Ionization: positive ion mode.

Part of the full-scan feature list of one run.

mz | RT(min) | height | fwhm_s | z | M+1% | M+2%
490.219 | 7.56 | 5.0e3 | 2 | - | - | -
804.397 | 7.56 | 1.7e4 | 3 | 1 | 41 | -
529.253 | 7.56 | 1.1e4 | 3 | 1 | 30 | -
721.559 | 7.56 | 7.2e3 | 3 | - | - | -
585.317 | 7.56 | 6.0e3 | 3 | - | - | -
703.448 | 7.57 | 7.0e3 | 3 | 1 | 36 | -
633.515 | 7.57 | 6.2e3 | 4 | 1 | 48 | -
777.382 | 7.57 | 6.1e3 | 3 | - | - | -
510.449 | 7.57 | 5.6e3 | 5 | 1 | 35 | -
411.181 | 7.57 | 7.6e3 | 6 | 1 | 33 | -
259.166 | 7.58 | 2.1e4 | 3 | - | - | -
217.158 | 7.58 | 1.3e4 | 2 | - | - | -
223.167 | 7.58 | 1.2e4 | 3 | - | - | -
203.178 | 7.58 | 1.2e4 | 3 | - | - | -
757.379 | 7.58 | 9.6e3 | 3 | 1 | 40 | -
135.115 | 7.58 | 8.9e3 | 6 | - | - | -
552.333 | 7.58 | 8.4e3 | 6 | - | - | -
755.366 | 7.58 | 7.3e3 | 4 | 1 | 38 | -
91.053 | 7.58 | 7.1e3 | 4 | - | - | -
163.147 | 7.58 | 6.8e3 | 6 | - | - | -
346.271 | 7.58 | 6.6e3 | 3 | - | - | -
145.100 | 7.58 | 6.3e3 | 3 | - | - | -
129.068 | 7.58 | 6.0e3 | 3 | - | - | -
167.104 | 7.58 | 5.6e3 | 4 | - | - | -
327.215 | 7.58 | 3.0e4 | 4 | 1 | 35 | -
118.064 | 7.58 | 2.9e4 | 15 | - | - | -
207.137 | 7.58 | 2.2e4 | 3 | 1 | 15 | -
733.379 | 7.58 | 1.9e4 | 3 | 1 | 48 | -
687.388 | 7.58 | 1.6e4 | 4 | 1 | 52 | 45
287.409 | 7.58 | 1.3e4 | 2 | - | - | -
833.589 | 7.58 | 1.3e4 | 4 | - | - | -
128.061 | 7.58 | 1.2e4 | 3 | - | - | -
812.603 | 7.58 | 1.1e4 | 4 | - | - | -
115.053 | 7.58 | 1.1e4 | 3 | - | - | -
131.084 | 7.58 | 9.8e3 | 3 | - | - | -
185.130 | 7.58 | 9.3e3 | 3 | - | - | -
171.116 | 7.58 | 9.2e3 | 3 | - | - | -
249.185 | 7.58 | 8.6e3 | 2 | - | - | -
177.162 | 7.58 | 8.6e3 | 4 | - | - | -
121.100 | 7.58 | 7.7e3 | 4 | - | - | -
209.153 | 7.58 | 7.6e3 | 3 | - | - | -
191.177 | 7.58 | 7.5e3 | 3 | - | - | -
675.428 | 7.58 | 7.3e3 | 2 | 1 | 41 | -
795.595 | 7.58 | 7.2e3 | 4 | - | - | -
175.147 | 7.58 | 6.9e3 | 3 | - | - | -
105.069 | 7.58 | 6.6e3 | 3 | - | - | -
575.506 | 7.58 | 6.2e3 | 3 | - | - | -
151.147 | 7.58 | 6.1e3 | 3 | - | - | -
816.588 | 7.58 | 5.9e3 | 4 | - | - | -
628.534 | 7.58 | 5.9e3 | 23 | 1 | 56 | -
271.279 | 7.58 | 5.6e3 | 1 | - | - | -
193.120 | 7.58 | 5.5e3 | 4 | - | - | -
358.158 | 7.58 | 5.5e3 | 4 | - | - | -
161.095 | 7.58 | 5.5e3 | 3 | - | - | -
119.084 | 7.58 | 5.4e3 | 3 | - | - | -
717.678 | 7.58 | 5.3e3 | 1 | - | - | -
117.069 | 7.58 | 5.3e3 | 3 | - | - | -
137.131 | 7.58 | 5.0e3 | 4 | - | - | -
359.166 | 7.59 | 2.3e4 | 4 | - | - | -
669.416 | 7.59 | 1.7e4 | 5 | 1 | 47 | -
706.586 | 7.59 | 1.5e4 | 6 | 1 | 20 | -
796.593 | 7.59 | 9.9e3 | 3 | - | - | -
734.566 | 7.59 | 9.2e3 | 32 | - | - | -
365.161 | 7.59 | 8.4e3 | 3 | - | - | -
753.545 | 7.59 | 7.3e3 | 5 | - | - | -
189.125 | 7.59 | 7.0e3 | 3 | - | - | -
437.301 | 7.59 | 6.7e3 | 6 | - | - | -
848.540 | 7.59 | 6.0e3 | 7 | 1 | 36 | -
147.115 | 7.59 | 5.9e3 | 3 | - | - | -
814.690 | 7.59 | 5.5e3 | 5 | 1 | 65 | -
133.100 | 7.59 | 5.2e3 | 2 | - | - | -
762.588 | 7.59 | 3.9e4 | 36 | - | - | -
767.554 | 7.59 | 8.8e3 | 6 | - | - | -
851.553 | 7.59 | 8.1e3 | 6 | - | - | -
427.304 | 7.59 | 7.5e3 | 14 | - | - | -
740.539 | 7.59 | 6.8e3 | 5 | - | - | -
417.197 | 7.59 | 6.8e3 | 4 | - | - | -
502.326 | 7.60 | 2.3e4 | 4 | 1 | 23 | -
798.524 | 7.60 | 1.2e4 | 3 | - | - | -
261.130 | 7.60 | 7.0e3 | 7 | - | - | -
582.368 | 7.60 | 5.8e3 | 25 | - | - | -
774.617 | 7.60 | 5.4e3 | 7 | - | - | -
793.567 | 7.60 | 5.3e3 | 4 | - | - | -
282.277 | 7.61 | 3.6e4 | 5 | 1 | 19 | -
425.287 | 7.62 | 1.3e4 | 4 | - | - | -
185.114 | 7.63 | 6.0e3 | 4 | - | - | -
352.177 | 7.63 | 5.1e3 | 3 | - | - | -
357.137 | 7.63 | 5.3e3 | 26 | - | - | -
369.209 | 7.65 | 2.3e4 | 3 | 1 | 21 | -
123.090 | 7.65 | 5.6e3 | 20 | - | - | -
387.182 | 7.65 | 3.0e4 | 3 | 1 | 24 | 37
385.174 | 7.66 | 6.2e3 | 4 | - | - | -
703.844 | 7.66 | 9.3e3 | 10 | - | - | -
689.400 | 7.66 | 5.8e3 | 4 | - | - | -
506.360 | 7.67 | 1.4e4 | 3 | 1 | 28 | -
627.532 | 7.67 | 1.2e4 | 28 | - | - | -
573.488 | 7.67 | 7.3e3 | 20 | - | - | -
575.500 | 7.67 | 6.2e3 | 11 | - | - | -
369.349 | 7.67 | 5.8e3 | 3 | - | - | -
343.287 | 7.67 | 2.4e4 | 4 | 2 | 43 | -
706.591 | 7.67 | 1.5e4 | 9 | 1 | 21 | -
605.547 | 7.67 | 1.1e4 | 12 | - | - | -
344.241 | 7.67 | 1.1e4 | 4 | - | - | -
750.534 | 7.67 | 1.0e4 | 4 | 1 | 39 | -
574.383 | 7.67 | 9.9e3 | 3 | - | - | -
749.520 | 7.67 | 9.8e3 | 4 | - | - | -
303.216 | 7.67 | 9.0e3 | 3 | 1 | 35 | -
547.479 | 7.67 | 8.3e3 | 7 | - | - | -
898.552 | 7.67 | 7.9e3 | 5 | - | - | -
721.585 | 7.67 | 6.3e3 | 8 | - | - | -
528.340 | 7.67 | 6.2e3 | 3 | - | - | -
544.376 | 7.67 | 5.7e3 | 5 | - | - | -
601.516 | 7.67 | 5.5e3 | 16 | - | - | -
422.272 | 7.67 | 5.4e3 | 4 | - | - | -
625.520 | 7.67 | 5.1e3 | 12 | 1 | 51 | -
550.426 | 7.67 | 5.0e3 | 4 | - | - | -
335.164 | 7.68 | 3.0e4 | 5 | - | - | -
753.582 | 7.68 | 2.5e4 | 3 | - | - | -
741.538 | 7.68 | 2.2e4 | 5 | 1 | 72 | -
189.163 | 7.68 | 2.1e4 | 3 | 1 | 16 | -
808.867 | 7.68 | 2.1e4 | 3 | - | - | -
161.131 | 7.68 | 2.0e4 | 3 | - | - | -
790.564 | 7.68 | 1.9e4 | 4 | 1 | 22 | -
193.158 | 7.68 | 1.6e4 | 4 | - | - | -
147.116 | 7.68 | 1.6e4 | 3 | - | - | -
789.627 | 7.68 | 1.5e4 | 10 | - | - | -
793.560 | 7.68 | 1.4e4 | 4 | - | - | -
546.486 | 7.68 | 1.4e4 | 5 | - | - | -
876.567 | 7.68 | 1.4e4 | 5 | - | - | -
179.142 | 7.68 | 1.3e4 | 4 | - | - | -
731.601 | 7.68 | 1.3e4 | 12 | - | - | -
263.530 | 7.68 | 1.3e4 | 3 | - | - | -
603.532 | 7.68 | 1.3e4 | 12 | 1 | 37 | -
708.488 | 7.68 | 1.3e4 | 16 | - | - | -
816.581 | 7.68 | 1.2e4 | 5 | 1 | 32 | -
848.543 | 7.68 | 1.2e4 | 4 | - | - | -
481.268 | 7.68 | 1.1e4 | 3 | - | - | -
639.389 | 7.68 | 1.1e4 | 4 | 1 | 45 | 52
814.574 | 7.68 | 1.0e4 | 3 | - | - | -
119.084 | 7.68 | 1.0e4 | 4 | - | - | -
105.069 | 7.68 | 9.9e3 | 3 | - | - | -
341.164 | 7.68 | 9.7e3 | 5 | - | - | -
721.469 | 7.68 | 8.9e3 | 4 | - | - | -
439.220 | 7.68 | 8.6e3 | 13 | - | - | -
722.506 | 7.68 | 8.4e3 | 5 | - | - | -
109.100 | 7.68 | 8.3e3 | 4 | - | - | -
718.578 | 7.68 | 7.9e3 | 11 | - | - | -
774.543 | 7.68 | 7.8e3 | 3 | - | - | -
360.222 | 7.68 | 7.6e3 | 4 | - | - | -
709.368 | 7.68 | 7.3e3 | 3 | - | - | -
797.519 | 7.68 | 7.2e3 | 6 | - | - | -
599.504 | 7.68 | 6.8e3 | 2 | - | - | -
320.194 | 7.68 | 6.7e3 | 4 | - | - | -
747.488 | 7.68 | 5.5e3 | 4 | - | - | -
359.240 | 7.68 | 5.4e3 | 9 | - | - | -
858.596 | 7.68 | 5.3e3 | 3 | - | - | -
151.111 | 7.68 | 5.0e3 | 3 | - | - | -
319.192 | 7.68 | 3.9e4 | 5 | 1 | 18 | -
725.830 | 7.68 | 3.8e4 | 3 | 1 | 10 | -
834.598 | 7.68 | 3.5e4 | 4 | - | - | -
443.251 | 7.68 | 3.1e4 | 5 | - | - | -
184.072 | 7.68 | 3.0e4 | 48 | - | - | -
723.496 | 7.68 | 2.9e4 | 4 | - | - | -
744.577 | 7.68 | 2.8e4 | 5 | - | - | -
803.527 | 7.68 | 2.6e4 | 4 | - | - | -
792.575 | 7.68 | 2.6e4 | 4 | - | - | -
854.560 | 7.68 | 2.5e4 | 4 | 1 | 39 | -
175.146 | 7.68 | 2.5e4 | 3 | 1 | 12 | -
835.662 | 7.68 | 2.5e4 | 4 | - | - | -
760.863 | 7.68 | 2.2e4 | 8 | - | - | -
804.837 | 7.68 | 1.9e4 | 4 | - | - | -
783.074 | 7.68 | 1.8e4 | 3 | - | - | -
772.618 | 7.68 | 1.7e4 | 10 | 1 | 44 | -
149.131 | 7.68 | 1.6e4 | 4 | - | - | -
707.373 | 7.68 | 1.5e4 | 4 | - | - | -
461.198 | 7.68 | 1.5e4 | 4 | - | - | -
730.531 | 7.68 | 1.5e4 | 9 | - | - | -
745.476 | 7.68 | 1.4e4 | 4 | - | - | -
836.609 | 7.68 | 1.4e4 | 3 | - | - | -
133.099 | 7.68 | 1.4e4 | 4 | - | - | -
764.552 | 7.68 | 1.4e4 | 4 | - | - | -
207.174 | 7.68 | 1.3e4 | 4 | 1 | 17 | -
543.481 | 7.68 | 1.3e4 | 3 | 1 | 39 | -
221.224 | 7.68 | 1.2e4 | 4 | - | - | -
813.683 | 7.68 | 1.2e4 | 12 | 1 | 42 | -
818.598 | 7.68 | 1.2e4 | 4 | 1 | 43 | -
780.834 | 7.68 | 1.2e4 | 3 | - | - | -
743.560 | 7.68 | 1.1e4 | 5 | - | - | -
437.195 | 7.68 | 1.1e4 | 8 | - | - | -
613.478 | 7.68 | 1.0e4 | 5 | - | - | -
745.599 | 7.68 | 9.9e3 | 10 | - | - | -
459.284 | 7.68 | 8.6e3 | 4 | 1 | 42 | -
261.127 | 7.68 | 8.5e3 | 7 | - | - | -
121.100 | 7.68 | 8.0e3 | 4 | - | - | -
837.669 | 7.68 | 7.1e3 | 4 | - | - | -
729.588 | 7.68 | 7.1e3 | 4 | - | - | -
259.239 | 7.68 | 7.0e3 | 4 | - | - | -
518.320 | 7.68 | 6.5e3 | 3 | - | - | -
406.264 | 7.68 | 6.5e3 | 33 | - | - | -
813.535 | 7.68 | 6.4e3 | 4 | - | - | -
181.159 | 7.68 | 6.2e3 | 3 | - | - | -
485.262 | 7.68 | 6.0e3 | 3 | - | - | -
711.532 | 7.68 | 5.4e3 | 3 | - | - | -
95.085 | 7.68 | 5.1e3 | 4 | - | - | -
383.278 | 7.68 | 5.1e3 | 24 | - | - | -
941.609 | 7.68 | 5.0e3 | 4 | 1 | 67 | 59
797.628 | 7.68 | 5.0e3 | 4 | - | - | -
322.272 | 7.68 | 4.9e3 | 4 | - | - | -
746.600 | 7.69 | 3.7e4 | 10 | 1 | 39 | -
666.482 | 7.69 | 2.7e4 | 4 | 1 | 36 | 15
856.578 | 7.69 | 2.1e4 | 3 | 1 | 47 | -
361.233 | 7.69 | 1.8e4 | 22 | - | - | -
740.553 | 7.69 | 1.7e4 | 4 | - | - | -
393.199 | 7.69 | 1.4e4 | 4 | 1 | 20 | -
748.527 | 7.69 | 1.3e4 | 6 | - | - | -
481.261 | 7.69 | 1.1e4 | 2 | - | - | -
771.500 | 7.69 | 9.9e3 | 5 | - | - | -
135.116 | 7.69 | 9.8e3 | 4 | - | - | -
846.532 | 7.69 | 9.7e3 | 6 | - | - | -
165.125 | 7.69 | 8.5e3 | 4 | - | - | -
91.053 | 7.69 | 7.9e3 | 3 | - | - | -
616.463 | 7.69 | 7.4e3 | 4 | - | - | -
561.486 | 7.69 | 6.8e3 | 2 | - | - | -
568.567 | 7.69 | 6.7e3 | 4 | 1 | 51 | -
599.497 | 7.69 | 6.3e3 | 4 | - | - | -
676.542 | 7.69 | 6.1e3 | 6 | - | - | -
614.469 | 7.69 | 5.8e3 | 4 | - | - | -
550.432 | 7.69 | 5.8e3 | 4 | - | - | -
587.463 | 7.69 | 5.6e3 | 17 | - | - | -
334.164 | 7.69 | 5.5e3 | 4 | - | - | -
546.360 | 7.69 | 5.4e3 | 2 | - | - | -
438.299 | 7.69 | 5.4e3 | 30 | - | - | -
447.248 | 7.69 | 4.1e4 | 11 | 1 | 19 | -
724.513 | 7.69 | 2.0e4 | 3 | - | - | -
872.538 | 7.69 | 1.7e4 | 5 | 1 | 38 | 31
163.147 | 7.69 | 1.4e4 | 4 | - | - | -
341.158 | 7.69 | 9.0e3 | 3 | - | - | -
261.130 | 7.69 | 7.4e3 | 8 | - | - | -
822.532 | 7.69 | 7.2e3 | 6 | - | - | -
336.168 | 7.69 | 7.1e3 | 4 | - | - | -
583.322 | 7.69 | 7.0e3 | 14 | - | - | -
123.115 | 7.69 | 6.2e3 | 2 | - | - | -
641.377 | 7.69 | 6.2e3 | 3 | - | - | -
169.024 | 7.69 | 5.9e3 | 12 | - | - | -
697.523 | 7.70 | 3.9e4 | 5 | 1 | 37 | 7
413.266 | 7.70 | 2.1e4 | 17 | 1 | 24 | -
824.540 | 7.70 | 9.0e3 | 6 | - | - | -
877.576 | 7.70 | 5.8e3 | 5 | - | - | -
407.253 | 7.70 | 2.3e4 | 11 | 1 | 22 | -
709.499 | 7.70 | 5.8e3 | 9 | - | - | -
425.213 | 7.70 | 5.6e3 | 8 | - | - | -
578.416 | 7.70 | 5.4e3 | 4 | - | - | -
247.241 | 7.71 | 2.7e4 | 3 | 1 | 18 | -
379.280 | 7.71 | 1.3e4 | 3 | 1 | 18 | -
441.251 | 7.71 | 7.4e3 | 3 | - | - | -
283.261 | 7.71 | 8.3e3 | 2 | - | - | -
429.297 | 7.72 | 1.6e4 | 3 | 1 | 25 | -
363.263 | 7.72 | 6.8e3 | 3 | - | - | -
353.265 | 7.72 | 2.0e4 | 3 | - | - | -
649.464 | 7.72 | 6.1e3 | 3 | 1 | 40 | -
485.358 | 7.72 | 5.1e3 | 3 | - | - | -
399.254 | 7.72 | 5.1e3 | 5 | - | - | -
415.234 | 7.73 | 1.4e4 | 4 | 1 | 24 | -
185.118 | 7.73 | 8.6e3 | 4 | - | - | -
239.237 | 7.73 | 6.8e3 | 2 | - | - | -
350.256 | 7.73 | 6.0e3 | 3 | - | - | -
354.280 | 7.74 | 6.9e3 | 7 | - | - | -
623.313 | 7.77 | 1.3e4 | 20 | - | - | -
889.526 | 7.77 | 7.5e3 | 9 | - | - | -
196.314 | 7.77 | 6.7e3 | 24 | - | - | -
383.203 | 7.77 | 5.6e3 | 12 | - | - | -
492.344 | 7.78 | 5.2e3 | 4 | - | - | -
217.104 | 7.78 | 6.0e3 | 5 | - | - | -
210.127 | 7.79 | 7.0e3 | 3 | - | - | -
512.502 | 7.79 | 2.5e4 | 3 | 1 | 31 | -
574.385 | 7.79 | 2.3e4 | 4 | 1 | 29 | -
234.040 | 7.79 | 1.2e4 | 7 | - | - | -
575.383 | 7.79 | 6.2e3 | 4 | - | - | -
331.261 | 7.80 | 1.2e4 | 3 | 1 | 21 | -
375.225 | 7.81 | 1.1e4 | 3 | - | - | -
368.287 | 7.81 | 8.4e3 | 3 | - | - | -
104.106 | 7.81 | 7.9e3 | 7 | - | - | -
362.237 | 7.81 | 6.2e3 | 6 | - | - | -
425.275 | 7.81 | 6.2e3 | 2 | 1 | 37 | -
368.783 | 7.81 | 5.6e3 | 3 | 2 | 58 | -
376.273 | 7.82 | 3.3e4 | 3 | 2 | 43 | -
441.253 | 7.82 | 2.7e4 | 4 | 1 | 23 | -
283.261 | 7.82 | 2.5e4 | 3 | 1 | 20 | -
554.418 | 7.82 | 1.5e4 | 3 | 2 | 69 | -
385.261 | 7.82 | 1.2e4 | 3 | 2 | 53 | -
494.316 | 7.82 | 1.1e4 | 25 | - | - | -
227.627 | 7.82 | 7.1e3 | 3 | 2 | 40 | -
484.472 | 7.82 | 5.9e3 | 3 | - | - | -
135.116 | 7.82 | 5.5e3 | 4 | - | - | -
386.258 | 7.82 | 5.9e3 | 3 | 2 | 49 | -
558.353 | 7.83 | 2.0e4 | 4 | 1 | 29 | -
822.468 | 7.83 | 7.4e3 | 3 | 1 | 56 | -
713.444 | 7.83 | 6.9e3 | 22 | 1 | 43 | -
743.561 | 7.83 | 5.0e3 | 4 | - | - | -
538.343 | 7.83 | 1.1e4 | 25 | - | - | -
626.396 | 7.84 | 8.9e3 | 16 | 1 | 27 | -
600.401 | 7.84 | 6.8e3 | 4 | 1 | 44 | -
578.416 | 7.84 | 1.8e4 | 4 | 1 | 23 | -
351.225 | 7.84 | 1.7e4 | 3 | - | - | -
366.190 | 7.84 | 5.8e3 | 3 | - | - | -
363.181 | 7.85 | 3.4e4 | 4 | 1 | 22 | 42
234.037 | 7.85 | 1.3e4 | 8 | - | - | -
289.250 | 7.85 | 1.1e4 | 3 | 1 | 18 | -
495.246 | 7.85 | 5.1e3 | 9 | - | - | -
539.347 | 7.87 | 2.1e4 | 3 | 1 | 27 | 9
559.130 | 7.87 | 1.9e4 | 3 | 1 | 45 | 31
371.099 | 7.87 | 1.4e4 | 2 | 1 | 36 | 25
355.068 | 7.87 | 1.2e4 | 2 | 1 | 33 | -
165.989 | 7.87 | 1.1e4 | 26 | - | - | -
473.263 | 7.87 | 1.4e4 | 9 | 1 | 25 | -
770.590 | 7.87 | 5.2e3 | 6 | - | - | -
91.504 | 7.88 | 1.7e4 | 22 | - | - | -
98.960 | 7.89 | 1.9e4 | 23 | - | - | -
140.995 | 7.89 | 1.4e4 | 26 | - | - | -
621.439 | 7.89 | 1.2e4 | 28 | - | - | -
100.510 | 7.89 | 5.2e3 | 22 | - | - | -
141.982 | 7.91 | 3.5e4 | 24 | 1 | 16 | -
444.331 | 7.92 | 2.0e4 | 90 | - | - | -
718.578 | 7.92 | 4.9e3 | 3 | - | - | -
488.357 | 7.92 | 3.6e4 | 69 | - | - | -
708.489 | 7.92 | 1.2e4 | 19 | 1 | 39 | 11
565.361 | 7.93 | 1.7e4 | 3 | 1 | 28 | -
427.304 | 7.93 | 6.5e3 | 41 | - | - | -
653.319 | 7.93 | 1.0e4 | 3 | 1 | 35 | -
261.130 | 7.93 | 7.1e3 | 10 | - | - | -
186.980 | 7.93 | 6.2e3 | 21 | - | - | -
99.512 | 7.94 | 1.1e4 | 22 | - | - | -
143.958 | 7.94 | 1.0e4 | 22 | - | - | -
328.318 | 7.94 | 6.9e3 | 3 | - | - | -
166.104 | 7.94 | 6.2e3 | 18 | - | - | -
383.278 | 7.94 | 5.0e3 | 4 | - | - | -
489.360 | 7.94 | 8.9e3 | 73 | - | - | -
478.325 | 7.94 | 5.0e3 | 3 | 1 | 34 | -
428.333 | 7.95 | 7.9e3 | 12 | - | - | -
472.361 | 7.95 | 7.0e3 | 12 | - | - | -
445.335 | 7.95 | 5.0e3 | 51 | - | - | -
184.984 | 7.95 | 1.4e4 | 22 | - | - | -
893.555 | 7.95 | 5.5e3 | 26 | - | - | -
865.517 | 7.95 | 5.4e3 | 37 | - | - | -
111.019 | 7.95 | 5.2e3 | 26 | - | - | -
667.564 | 7.96 | 6.9e3 | 3 | 1 | 43 | -
322.345 | 7.97 | 1.5e4 | 4 | 1 | 24 | -
494.763 | 7.97 | 1.4e4 | 3 | - | - | -
516.572 | 7.97 | 1.2e4 | 3 | - | - | -
261.127 | 7.97 | 6.6e3 | 5 | - | - | -
473.299 | 7.98 | 1.5e4 | 2 | 1 | 27 | -
536.404 | 7.98 | 9.0e3 | 4 | - | - | -
821.533 | 7.99 | 5.7e3 | 4 | - | - | -
125.984 | 8.01 | 3.2e4 | 2 | - | - | -
332.330 | 8.01 | 1.8e4 | 2 | - | - | -
256.263 | 8.01 | 1.4e4 | 3 | - | - | -
310.309 | 8.01 | 7.7e3 | 1 | - | - | -
393.206 | 8.01 | 7.4e3 | 2 | - | - | -
167.988 | 8.01 | 6.7e3 | 26 | - | - | -
389.198 | 8.01 | 1.9e4 | 3 | 1 | 23 | 36
377.241 | 8.01 | 1.7e4 | 3 | 1 | 23 | -
354.284 | 8.01 | 7.5e3 | 18 | - | - | -
520.607 | 8.01 | 5.8e3 | 2 | - | - | -
400.302 | 8.01 | 5.2e3 | 49 | - | - | -
518.355 | 8.02 | 2.1e4 | 5 | 1 | 24 | -
564.341 | 8.02 | 1.1e4 | 4 | - | - | -
702.550 | 8.02 | 7.1e3 | 10 | - | - | -
540.535 | 8.02 | 2.4e4 | 3 | 1 | 35 | -
769.585 | 8.02 | 6.1e3 | 4 | - | - | -
718.578 | 8.02 | 5.1e3 | 20 | 1 | 48 | 50
706.587 | 8.03 | 1.2e4 | 17 | - | - | -
813.680 | 8.03 | 7.1e3 | 21 | - | - | -
422.300 | 8.03 | 5.0e3 | 6 | - | - | -
538.424 | 8.04 | 1.9e4 | 2 | 1 | 28 | -
550.423 | 8.06 | 5.3e3 | 19 | - | - | -
748.523 | 8.07 | 7.5e3 | 7 | - | - | -
104.106 | 8.07 | 5.3e3 | 7 | - | - | -
395.219 | 8.08 | 3.5e4 | 3 | 1 | 21 | 36
560.405 | 8.08 | 1.5e4 | 10 | 1 | 37 | -
354.193 | 8.08 | 9.1e3 | 2 | - | - | -
393.218 | 8.08 | 6.5e3 | 3 | 1 | 27 | -
889.525 | 8.09 | 1.5e4 | 21 | 1 | 41 | 21
816.591 | 8.09 | 7.5e3 | 2 | - | - | -
586.425 | 8.09 | 6.1e3 | 3 | - | - | -
893.554 | 8.09 | 5.1e3 | 9 | - | - | -
867.541 | 8.09 | 1.9e4 | 35 | 1 | 38 | -
469.226 | 8.09 | 6.7e3 | 3 | - | - | -
546.391 | 8.12 | 3.2e4 | 4 | 1 | 27 | 6
798.538 | 8.13 | 2.9e4 | 18 | - | - | -
568.374 | 8.13 | 2.2e4 | 3 | 1 | 33 | -
713.441 | 8.13 | 8.0e3 | 12 | - | - | -
750.533 | 8.13 | 7.0e3 | 5 | - | - | -
380.208 | 8.13 | 2.0e4 | 5 | 1 | 25 | 36
361.234 | 8.13 | 1.8e4 | 22 | - | - | -
846.530 | 8.13 | 1.1e4 | 8 | 1 | 29 | -
247.241 | 8.13 | 1.0e4 | 5 | 1 | 21 | -
855.564 | 8.13 | 9.0e3 | 3 | - | - | -
437.193 | 8.13 | 7.4e3 | 8 | 1 | 30 | -
341.180 | 8.13 | 6.6e3 | 5 | 1 | 26 | -
577.518 | 8.13 | 6.0e3 | 12 | - | - | -
